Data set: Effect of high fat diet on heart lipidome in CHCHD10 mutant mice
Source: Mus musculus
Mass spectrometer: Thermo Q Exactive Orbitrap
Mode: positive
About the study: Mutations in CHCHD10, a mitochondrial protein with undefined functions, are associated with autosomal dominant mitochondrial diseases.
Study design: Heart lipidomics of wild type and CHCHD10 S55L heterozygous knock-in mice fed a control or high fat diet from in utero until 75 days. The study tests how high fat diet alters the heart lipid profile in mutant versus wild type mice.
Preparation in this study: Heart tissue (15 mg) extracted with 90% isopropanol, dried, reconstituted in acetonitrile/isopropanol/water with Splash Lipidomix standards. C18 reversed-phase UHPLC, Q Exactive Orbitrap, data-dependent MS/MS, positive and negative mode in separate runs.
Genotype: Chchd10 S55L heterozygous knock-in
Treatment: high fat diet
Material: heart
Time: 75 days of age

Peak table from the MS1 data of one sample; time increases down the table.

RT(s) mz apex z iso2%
1400 802.765 6.4e5 1 -
1400 1044.798 4.0e5 1 -
1400 768.744 3.9e5 - -
1400 858.450 3.5e5 - -
1400 832.883 3.1e5 1 -
1400 633.531 2.6e5 - -
1401 790.692 3.5e6 1 -
1401 726.660 8.2e5 1 -
1401 828.779 6.9e5 1 -
1401 942.810 4.9e5 1 -
1401 1035.850 4.8e5 - -
1401 750.697 4.5e5 1 -
1401 663.949 4.2e5 - -
1401 551.504 3.4e5 1 -
1401 796.735 2.9e5 1 -
1401 808.582 2.8e5 - -
1401 665.460 2.7e5 - -
1401 490.425 2.6e5 - -
1403 816.707 4.4e6 1 -
1403 840.707 2.0e6 1 -
1403 724.681 1.3e6 1 13
1403 1046.853 1.0e6 1 32
1403 412.451 6.0e5 1 -
1403 996.837 4.2e5 1 -
1403 900.803 4.0e5 - -
1404 673.649 7.9e5 1 -
1404 698.665 6.7e5 1 -
1404 738.732 6.3e5 1 -
1404 664.732 5.1e5 1 -
1404 896.712 3.9e5 1 -
1404 808.661 3.1e5 - -
1404 694.706 3.0e5 1 -
1404 912.762 2.8e5 - -
1405 892.738 5.6e6 1 -
1405 665.644 2.8e6 1 12
1405 691.659 1.7e6 1 15
1405 647.633 1.6e6 - -
1405 752.676 1.4e6 1 -
1405 1022.853 7.9e5 1 -
1405 415.211 3.2e5 - -
1405 904.941 3.0e5 1 -
1405 706.707 2.9e5 - -
1406 842.723 5.5e6 1 -
1406 781.649 3.2e6 1 17
1406 1084.866 1.1e6 1 42
1406 708.686 6.4e5 1 -
1406 529.440 3.1e5 - -
1406 986.814 3.1e5 1 -
1406 636.555 2.9e5 - -
1406 473.399 2.9e5 - -
1407 866.723 2.3e6 1 -
1407 778.691 1.8e6 1 -
1407 682.671 6.2e5 1 -
1407 639.628 5.8e5 1 -
1407 712.681 3.7e5 - -
1407 1014.849 3.1e5 - -
1409 994.785 5.0e6 1 -
1409 1020.800 1.8e6 1 -
1409 621.618 6.9e5 - -
1409 1051.914 3.8e5 1 -
1410 1010.850 1.2e6 1 -
1410 1060.865 1.1e6 1 22
1410 872.746 6.9e5 - -
1410 848.807 2.7e5 - -
1411 984.835 6.1e5 - -
1411 515.425 3.5e5 - -
1412 399.253 9.0e5 1 -
1412 804.707 9.0e5 1 -
1412 373.237 5.7e5 - -
1412 1025.898 4.9e5 - -
1412 327.304 4.5e5 - -
1412 661.951 4.2e5 - -
1412 481.331 3.9e5 - -
1412 387.253 3.8e5 - -
1412 699.534 3.3e5 - -
1412 753.581 3.3e5 - -
1412 477.445 2.7e5 - -
1413 907.727 4.8e6 1 22
1413 951.798 3.7e6 1 9
1413 964.810 3.5e6 1 28
1413 936.779 2.8e6 1 26
1413 713.550 2.5e6 1 15
1413 740.676 2.4e6 1 17
1413 892.794 2.3e6 1 19
1413 467.315 2.1e6 1 -
1413 923.747 2.1e6 1 -
1413 603.440 2.0e6 1 -
1413 781.612 2.0e6 1 29
1413 671.503 1.9e6 1 -
1413 645.487 1.8e6 1 -
1413 535.378 1.7e6 1 -
1413 577.425 1.5e6 1 -
1413 901.647 1.4e6 1 28
1413 727.566 1.3e6 1 -
1413 591.441 1.2e6 1 -
1413 523.378 1.1e6 1 -
1413 659.503 1.1e6 1 -
1413 509.362 1.1e6 1 -
1413 395.367 7.1e5 - -
1413 845.680 6.5e5 1 -
1413 807.627 5.3e5 - -
1413 643.472 5.3e5 - -
1413 910.752 4.8e5 - -
1413 331.190 4.5e5 - -
1413 575.409 4.2e5 - -
1413 427.284 3.6e5 - -
1413 549.393 3.2e5 - -
1413 438.379 2.6e5 - -
1415 918.810 2.2e6 1 -
1415 866.778 1.1e6 1 -
1415 739.565 1.1e6 1 -
1415 441.300 9.8e5 1 -
1415 1036.865 8.9e5 1 -
1415 831.664 7.8e5 1 -
1415 767.597 7.2e5 - -
1415 752.748 7.1e5 1 -
1415 830.723 5.6e5 1 -
1415 507.347 4.9e5 - -
1415 808.630 4.9e5 - -
1415 521.362 4.0e5 - -
1415 667.617 4.0e5 - -
1415 906.755 3.9e5 - -
1415 874.931 3.7e5 - -
1415 617.456 3.6e5 - -
1415 545.508 3.4e5 - -
1415 613.570 3.1e5 - -
1416 455.315 8.0e5 1 -
1416 932.769 5.2e5 1 -
1416 685.519 4.5e5 - -
1416 708.722 4.1e5 - -
1416 339.289 4.0e5 - -
1416 1001.756 3.2e5 1 -
1416 576.413 3.1e5 - -
1417 550.592 2.1e6 1 -
1417 1022.813 2.0e6 1 -
1417 605.547 1.7e6 1 -
1417 830.794 1.3e6 1 -
1417 804.780 1.0e6 1 -
1417 975.739 9.7e5 1 -
1417 876.801 8.9e5 1 -
1417 744.553 8.1e5 - -
1417 856.811 4.9e5 - -
1417 856.733 3.9e5 - -
1417 610.184 3.8e5 - -
1417 1138.878 3.0e5 - -
1418 810.600 4.6e6 1 27
1418 865.553 3.0e6 1 16
1418 768.553 1.9e6 1 -
1418 792.553 1.7e6 1 -
1418 834.599 1.6e6 - -
1418 760.584 1.4e6 1 -
1418 794.567 9.9e5 - -
1418 836.612 9.7e5 - -
1418 902.815 8.5e5 1 -
1418 776.558 8.4e5 1 -
1418 949.726 8.2e5 1 -
1418 787.667 8.0e5 - -
1418 929.835 6.6e5 1 -
1418 782.569 6.3e5 - -
1418 823.678 5.8e5 - -
1418 808.582 5.6e5 - -
1418 851.788 4.7e5 - -
1418 752.560 4.7e5 - -
1418 746.563 4.2e5 - -
1418 784.584 3.7e5 - -
1418 570.457 3.2e5 - -
1418 797.663 3.2e5 - -
1419 917.699 1.4e6 1 29
1419 755.695 1.3e6 1 -
1419 849.694 9.9e5 1 -
1419 369.351 5.9e5 - -
1419 1028.862 5.1e5 - -
1419 891.683 4.8e5 - -
1419 766.578 3.2e5 - -
1421 980.862 3.3e6 1 -
1421 938.817 2.1e6 - -
1421 967.852 1.9e6 - -
1421 952.833 1.0e6 1 -
1421 897.680 7.2e5 - -
1421 926.811 7.0e5 - -
1421 1048.829 6.8e5 1 -
1421 897.864 6.1e5 - -
1421 1034.849 4.9e5 - -
1421 516.513 4.8e5 - -
1421 1066.827 4.2e5 - -
1421 853.726 3.1e5 - -
1421 529.439 2.9e5 - -
1422 951.740 3.1e6 1 -
1422 875.709 1.9e6 1 -
1422 1016.862 1.0e6 1 -
1422 879.743 7.4e5 - -
1422 899.709 6.1e5 1 -
1422 1014.846 4.2e5 - -
1422 987.815 3.8e5 - -
1422 695.010 3.3e5 - -
1422 772.273 2.8e5 - -
1423 754.691 2.7e6 - -
1423 1030.878 1.4e6 1 -
1423 988.832 1.0e6 1 -
1423 941.699 9.8e5 1 -
1423 391.284 7.6e5 - -
1423 836.768 3.8e5 - -
1423 874.770 3.7e5 - -
1423 526.431 2.9e5 - -
1424 780.707 4.4e6 1 -
1424 925.724 3.8e6 1 -
1424 1004.863 2.0e6 1 -
1424 962.817 1.5e6 - -
1424 409.382 8.1e5 1 -
1424 967.715 8.1e5 1 -
1424 1114.879 3.6e5 1 -
1424 693.674 3.3e5 - -
1424 726.695 2.9e5 - -
1426 990.847 1.7e6 1 -
1426 426.466 1.7e6 1 -
1426 958.785 4.4e5 - -
1426 736.061 4.0e5 - -
1426 501.408 3.4e5 - -
1426 850.822 3.2e5 - -
1426 313.273 3.0e5 - -
1427 806.722 4.3e6 1 -
1427 858.754 3.2e6 1 -
1427 832.738 2.5e6 1 -
1427 1042.877 3.5e5 1 -
1427 664.946 3.2e5 - -
1428 884.770 3.3e6 1 -
1428 706.649 1.4e6 1 -
1428 977.756 1.1e6 - -
1428 969.729 9.8e5 - -
1428 1034.899 5.3e5 - -
1428 1050.847 4.7e5 1 -
1428 748.526 4.2e5 - -
1428 735.062 3.7e5 - -
1428 745.556 3.7e5 - -
1428 993.728 3.2e5 - -
1428 971.735 2.9e5 - -
1429 1007.882 2.8e6 - -
1429 964.832 2.0e6 1 -
1429 943.714 1.7e6 1 -
1429 978.847 1.4e6 - -
1429 920.823 9.8e5 1 -
1429 894.809 7.7e5 1 -
1429 1003.770 7.6e5 1 -
1429 1038.880 4.8e5 - -
1429 736.753 3.7e5 - -
1429 824.767 3.7e5 - -
1430 908.769 1.8e6 1 -
1430 1019.882 1.1e6 1 -
1430 960.799 9.6e5 1 -
1430 799.678 6.0e5 - -
1430 838.784 3.5e5 - -
1432 1024.830 2.4e6 1 -
1432 934.785 1.8e6 1 -
1432 1090.877 1.1e6 - -
1432 662.947 9.4e5 - -
1432 878.815 8.1e5 - -
1432 549.488 7.7e5 - -
1432 978.758 7.4e5 - -
1432 797.733 5.5e5 - -
1432 1056.894 4.7e5 - -
1433 851.709 3.7e6 1 14
1433 825.692 1.3e6 1 -
1433 832.811 1.2e6 1 -
1433 632.528 7.5e5 - -
1433 970.733 7.4e5 - -
1433 988.715 5.6e5 - -
1433 547.471 5.2e5 - -
1433 867.681 4.8e5 - -
1433 573.487 4.7e5 - -
1434 930.846 2.9e6 1 32
1434 916.831 2.0e6 1 -
1434 904.829 1.5e6 1 -
1434 890.816 1.3e6 1 -
1434 858.826 1.1e6 - -
1434 1036.863 9.5e5 1 -
1434 962.699 3.1e5 - -
1435 940.833 4.8e6 1 -
1435 955.850 2.2e6 - -
1435 893.584 1.3e6 - -
1435 576.506 1.3e6 - -
1435 1018.880 1.2e6 - -
1436 919.714 3.1e6 1 -
1436 928.831 2.6e6 1 -
1436 882.761 2.6e6 - -
1436 979.771 1.4e6 - -
1436 906.752 9.8e5 - -
1436 959.872 3.5e5 - -
1438 914.815 2.7e6 1 -
1438 881.759 2.6e6 - -
1438 893.699 2.0e6 1 -
1438 1068.840 3.9e5 - -
1439 910.785 2.3e6 1 -
1439 855.740 2.0e6 1 -
1439 578.622 7.5e5 - -
1439 864.800 5.6e5 - -
1440 782.723 5.5e6 1 18
1440 1006.878 4.0e6 - -
1440 1032.893 2.0e6 1 -
1440 391.284 7.9e5 - -
1441 953.755 3.9e6 1 -
1441 992.863 2.9e6 1 -
1442 990.844 8.9e5 1 -
1442 815.783 8.8e5 1 -
1442 664.457 7.6e5 - -
1442 1058.909 6.1e5 1 -
1442 1005.785 4.9e5 - -
1444 409.382 1.4e6 1 -
1444 988.830 4.9e5 - -
1445 1034.908 3.5e6 1 25
1445 966.847 3.3e6 1 -
1445 1026.845 2.5e6 1 -
1445 1020.894 2.2e6 1 32
1445 971.744 1.6e6 1 35
1445 980.773 8.7e5 - -
1445 861.841 4.1e5 - -
1446 994.878 4.2e6 1 -
1446 371.315 4.1e6 - -
1446 945.729 2.5e6 1 -
1446 708.665 1.1e6 - -
1446 532.411 1.0e6 - -
1446 963.819 1.0e6 - -
1446 891.740 4.7e5 - -
1447 936.800 2.8e6 1 -
1447 930.794 2.4e6 - -
1447 981.786 1.6e6 1 -
1447 904.776 1.4e6 - -
1447 1092.893 1.4e6 1 -
1447 1005.859 5.4e5 - -
1448 912.880 1.1e6 - -
1450 523.472 3.0e6 1 -
1450 871.846 2.7e6 1 -
1450 856.811 1.6e6 1 -
1450 629.549 5.1e5 - -
1451 932.807 4.8e6 - -
1451 604.537 2.1e6 - -
1451 549.487 2.0e6 - -
1451 892.830 1.5e6 - -
1452 885.860 3.4e6 1 -
1452 829.879 2.2e6 - -
1452 906.847 1.9e6 - -
1452 855.813 1.5e6 - -
1453 577.519 4.7e6 1 -
1453 895.716 3.0e6 1 22
1453 857.758 2.8e6 1 -
1453 875.859 2.8e6 - -
1454 943.850 3.8e6 - -
1454 883.772 3.8e6 1 -
1454 938.814 3.5e6 1 -
1454 997.898 3.1e6 - -
1456 853.725 4.2e6 1 -
1456 921.729 4.0e6 1 -
1456 900.726 3.3e6 - -
1456 1011.913 3.2e6 - -
1456 551.503 2.7e6 1 -
1456 965.834 1.5e6 - -
1456 788.613 1.3e6 - -
1456 1012.865 1.1e6 - -
1456 907.850 8.0e5 - -
1456 827.707 7.0e5 - -
1457 933.809 2.8e6 - -
1457 984.840 1.3e6 - -
1457 768.552 1.0e6 - -
1457 1021.898 1.0e6 - -
1458 1035.912 1.6e6 - -
1458 971.746 9.1e5 - -
1458 821.741 8.5e5 - -
1458 1038.880 8.3e5 - -
1458 664.457 7.3e5 - -
1459 1010.909 4.5e6 - -
1459 606.654 1.0e6 - -
1459 468.514 8.3e5 - -
1459 391.284 7.9e5 - -
1460 996.892 2.9e6 - -
1460 1028.861 2.5e6 1 -
1460 959.826 2.1e6 - -
1460 662.947 7.5e5 - -
1460 388.342 6.7e5 - -
1460 795.725 5.5e5 - -
1460 972.799 5.1e5 - -
1460 651.533 2.7e5 - -
1462 1022.909 2.2e6 1 -
1462 947.745 1.7e6 1 -
1462 1062.941 6.9e5 1 -
1462 992.860 5.4e5 - -
1462 945.728 5.1e5 - -
1462 894.847 4.6e5 - -
1462 911.745 4.1e5 - -
1463 1036.924 2.8e6 1 36
1463 856.774 1.8e6 - -
1463 969.865 1.6e6 - -
1463 973.759 1.4e6 1 -
1463 893.754 1.1e6 1 -
1463 865.796 9.3e5 - -
1463 985.844 8.3e5 1 -
1463 454.498 7.1e5 - -
1463 919.771 6.3e5 - -
1463 870.752 4.4e5 - -
1463 991.850 4.4e5 - -
1463 579.533 3.7e5 - -
1464 983.801 1.5e6 - -
